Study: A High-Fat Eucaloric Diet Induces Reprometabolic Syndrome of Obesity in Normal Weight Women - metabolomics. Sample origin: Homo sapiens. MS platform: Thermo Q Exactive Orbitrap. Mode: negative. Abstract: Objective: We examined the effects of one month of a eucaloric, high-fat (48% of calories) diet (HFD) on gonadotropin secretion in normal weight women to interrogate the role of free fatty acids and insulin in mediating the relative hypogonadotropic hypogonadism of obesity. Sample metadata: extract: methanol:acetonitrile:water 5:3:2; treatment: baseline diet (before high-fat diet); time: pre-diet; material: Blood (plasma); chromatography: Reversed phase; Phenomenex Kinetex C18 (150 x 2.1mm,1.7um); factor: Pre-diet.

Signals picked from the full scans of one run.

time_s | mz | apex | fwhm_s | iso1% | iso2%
211 | 124.014 | 1.8e6 | 1 | - | -
211 | 163.025 | 7.3e5 | 1 | - | -
212 | 141.019 | 8.6e5 | 12 | - | -
214 | 197.057 | 4.9e5 | 21 | - | -
214 | 165.041 | 3.5e5 | 18 | - | -
214 | 155.035 | 1.0e6 | 30 | - | -
214 | 146.046 | 8.9e5 | 39 | - | -
215 | 106.040 | 9.5e7 | 13 | - | -
215 | 122.035 | 3.1e6 | 39 | - | -
215 | 134.035 | 2.0e6 | 57 | - | -
215 | 116.024 | 1.9e6 | 39 | - | -
215 | 117.019 | 1.3e6 | 21 | - | -
215 | 170.046 | 7.6e5 | 29 | - | -
215 | 173.046 | 6.3e5 | 39 | - | -
215 | 182.046 | 6.0e5 | 21 | - | -
215 | 111.019 | 5.8e5 | 44 | - | -
215 | 137.046 | 3.7e5 | 40 | - | -
215 | 161.046 | 1.0e6 | 37 | 9 | -
215 | 135.030 | 8.3e5 | 39 | - | -
215 | 145.014 | 7.8e5 | 12 | - | -
215 | 173.057 | 5.1e5 | 39 | - | -
215 | 136.014 | 4.6e5 | 12 | - | -
215 | 162.041 | 3.7e5 | 13 | - | -
216 | 159.030 | 8.4e5 | 13 | - | -
216 | 196.062 | 7.5e5 | 39 | - | -
217 | 145.051 | 1.2e7 | 39 | 7 | -
217 | 131.035 | 8.0e6 | 38 | 7 | -
217 | 107.043 | 6.3e6 | 48 | - | -
217 | 130.040 | 5.4e6 | 40 | 8 | 10
217 | 172.062 | 4.0e6 | 39 | 9 | -
217 | 213.089 | 2.3e6 | 39 | - | -
217 | 158.046 | 1.6e6 | 38 | 9 | -
217 | 252.100 | 1.3e6 | 39 | - | -
217 | 146.035 | 1.1e6 | 38 | - | -
217 | 199.073 | 1.1e6 | 39 | 10 | -
217 | 134.059 | 9.6e5 | 38 | - | -
217 | 223.073 | 7.0e5 | 39 | - | -
217 | 226.084 | 6.6e5 | 39 | - | -
217 | 238.085 | 6.2e5 | 39 | - | -
217 | 279.111 | 5.5e5 | 27 | - | -
217 | 200.057 | 3.9e5 | 39 | - | -
217 | 185.057 | 3.9e5 | 27 | - | -
217 | 93.008 | 1.7e6 | 13 | - | -
217 | 143.035 | 9.8e5 | 38 | - | -
217 | 150.030 | 5.0e5 | 40 | - | -
218 | 132.019 | 6.7e5 | 13 | - | -
219 | 118.003 | 1.0e6 | 12 | - | -
219 | 174.041 | 7.8e5 | 12 | - | -
219 | 163.025 | 7.8e5 | 12 | - | -
219 | 133.014 | 5.7e5 | 12 | - | -
219 | 186.041 | 5.4e5 | 13 | - | -
219 | 151.025 | 3.6e5 | 12 | - | -
219 | 123.030 | 7.5e5 | 13 | - | -
219 | 119.024 | 4.3e5 | 40 | - | -
219 | 123.019 | 4.2e5 | 27 | - | -
219 | 144.019 | 3.7e5 | 11 | - | -
219 | 104.024 | 1.2e6 | 49 | - | -
219 | 138.030 | 5.6e5 | 13 | - | -
219 | 89.013 | 4.9e5 | 57 | - | -
220 | 106.040 | 8.0e7 | 7 | - | -
221 | 109.003 | 3.8e5 | 11 | - | -
221 | 90.008 | 3.2e6 | 7 | - | -
221 | 99.019 | 2.3e6 | 37 | 4 | -
221 | 108.019 | 2.1e6 | 21 | - | -
221 | 115.014 | 1.0e6 | 38 | - | -
221 | 97.003 | 8.3e5 | 12 | - | -
221 | 94.003 | 6.8e5 | 17 | - | -
221 | 147.030 | 3.0e6 | 12 | 7 | -
221 | 124.014 | 2.6e6 | 11 | - | -
221 | 120.019 | 1.8e6 | 13 | - | -
222 | 83.024 | 1.0e7 | 7 | - | -
222 | 156.030 | 3.9e5 | 12 | - | -
222 | 159.938 | 5.1e5 | 45 | - | -
223 | 158.938 | 4.3e6 | 50 | - | -
223 | 116.923 | 5.7e5 | 11 | - | -
223 | 169.051 | 6.4e5 | 55 | - | -
223 | 106.037 | 4.1e5 | 3 | - | -
224 | 116.931 | 4.3e5 | 4 | - | -
224 | 116.923 | 6.3e5 | 7 | - | -
224 | 116.924 | 5.9e5 | 3 | - | -
225 | 91.029 | 2.2e6 | 17 | - | -
225 | 99.924 | 6.5e5 | 62 | - | -
226 | 766.540 | 2.0e6 | 4 | 46 | -
226 | 774.545 | 1.5e6 | 3 | 45 | -
226 | 776.559 | 5.6e5 | 3 | 40 | -
226 | 738.509 | 4.5e5 | 4 | - | -
226 | 773.533 | 4.2e5 | 4 | - | -
226 | 750.545 | 3.8e5 | 4 | 45 | -
227 | 762.509 | 2.3e6 | 4 | 49 | -
227 | 746.514 | 1.5e6 | 4 | 57 | 20
227 | 790.540 | 1.4e6 | 4 | 51 | -
227 | 519.391 | 1.0e6 | 2 | 34 | 6
227 | 772.529 | 8.6e5 | 4 | - | -
227 | 788.524 | 6.9e5 | 3 | 49 | -
227 | 256.846 | 4.2e5 | 3 | - | -
227 | 160.934 | 3.9e5 | 4 | - | -
227 | 802.561 | 4.8e5 | 4 | 55 | 15
227 | 112.984 | 3.8e6 | 2 | 2 | -
227 | 100.932 | 2.1e6 | 5 | - | -
227 | 91.002 | 5.0e5 | 2 | - | -
227 | 184.915 | 5.0e5 | 3 | - | -
228 | 343.995 | 3.1e6 | 2 | 12 | -
228 | 128.034 | 2.3e6 | 1 | - | -
228 | 566.347 | 7.4e5 | 4 | 31 | -
228 | 588.331 | 6.7e5 | 3 | 33 | -
228 | 87.007 | 6.7e5 | 3 | - | -
228 | 115.919 | 6.2e5 | 11 | - | -
228 | 517.245 | 6.3e5 | 3 | 32 | -
229 | 121.028 | 1.1e6 | 7 | 8 | -
229 | 88.003 | 7.3e5 | 2 | - | -
229 | 580.363 | 3.6e5 | 3 | 35 | -
229 | 347.003 | 7.0e5 | 3 | - | -
229 | 158.938 | 2.3e6 | 4 | 2 | -
229 | 141.016 | 1.9e6 | 3 | 5 | -
229 | 127.000 | 1.8e6 | 8 | 4 | -
229 | 144.922 | 1.3e6 | 9 | - | -
229 | 500.279 | 9.8e5 | 3 | 25 | -
230 | 194.905 | 4.0e6 | 7 | - | -
230 | 118.926 | 1.5e6 | 8 | - | -
230 | 173.104 | 8.3e5 | 5 | 7 | -
230 | 135.970 | 6.9e5 | 14 | - | -
230 | 195.905 | 6.6e5 | 7 | 9 | -
230 | 234.976 | 5.3e5 | 8 | - | -
230 | 235.974 | 3.6e5 | 7 | - | -
230 | 134.893 | 2.9e6 | 21 | - | -
231 | 83.024 | 4.8e6 | 3 | - | -
231 | 554.347 | 6.9e5 | 6 | 30 | -
232 | 116.923 | 3.7e5 | 6 | - | -
233 | 106.040 | 6.5e6 | 3 | - | -
233 | 97.039 | 8.5e5 | 32 | - | -
233 | 540.331 | 1.2e6 | 7 | 32 | -
233 | 158.978 | 5.0e5 | 2 | - | -
233 | 201.025 | 3.9e5 | 21 | 14 | 16
234 | 83.024 | 4.0e6 | 2 | - | -
235 | 196.901 | 9.9e5 | 4 | - | -
235 | 118.923 | 3.9e5 | 6 | - | -
235 | 83.024 | 5.3e6 | 6 | - | -
235 | 92.024 | 1.6e6 | 21 | - | -
236 | 109.039 | 1.9e6 | 21 | - | -
237 | 106.040 | 7.8e6 | 2 | - | -
237 | 158.978 | 6.8e5 | 4 | - | -
238 | 375.294 | 4.7e5 | 1 | 22 | -
240 | 106.040 | 6.5e6 | 2 | - | -
240 | 96.959 | 1.6e6 | 16 | - | -
240 | 89.023 | 1.3e6 | 9 | - | -
241 | 136.890 | 9.5e5 | 21 | - | -
242 | 216.853 | 2.1e6 | 11 | - | -
243 | 83.024 | 4.0e6 | 1 | - | -
243 | 217.854 | 4.7e5 | 11 | - | -
244 | 91.029 | 1.3e6 | 13 | - | -
245 | 294.831 | 1.4e6 | 9 | 28 | -
246 | 172.993 | 1.6e6 | 22 | 12 | 15
246 | 158.978 | 1.4e6 | 17 | 3 | -
246 | 96.968 | 7.3e5 | 19 | - | -
247 | 208.961 | 9.7e5 | 20 | - | -
247 | 187.009 | 8.8e5 | 23 | - | -
247 | 222.976 | 6.3e5 | 18 | - | -
251 | 83.024 | 4.3e6 | 3 | - | -
251 | 94.979 | 3.0e6 | 14 | - | -
253 | 83.024 | 4.3e6 | 12 | - | -
254 | 174.955 | 1.4e6 | 17 | 4 | -
254 | 188.971 | 1.1e6 | 13 | - | -
254 | 162.893 | 9.0e5 | 29 | - | -
254 | 160.892 | 6.2e5 | 29 | - | -
254 | 159.893 | 5.9e5 | 29 | - | -
254 | 202.987 | 5.6e5 | 14 | - | -
254 | 156.894 | 5.4e5 | 33 | - | -
254 | 146.960 | 5.0e5 | 15 | - | -
254 | 164.895 | 3.7e5 | 32 | - | -
254 | 161.893 | 3.7e5 | 24 | - | -
254 | 158.892 | 3.5e5 | 29 | - | -
256 | 94.979 | 2.8e6 | 7 | - | -
264 | 83.024 | 3.4e6 | 17 | - | -
264 | 94.979 | 3.0e6 | 8 | - | -
269 | 94.979 | 2.6e6 | 2 | - | -
270 | 94.979 | 2.4e6 | 2 | - | -
281 | 94.979 | 2.7e6 | 2 | - | -
287 | 83.024 | 2.4e6 | 10 | - | -
291 | 94.979 | 2.6e6 | 2 | - | -
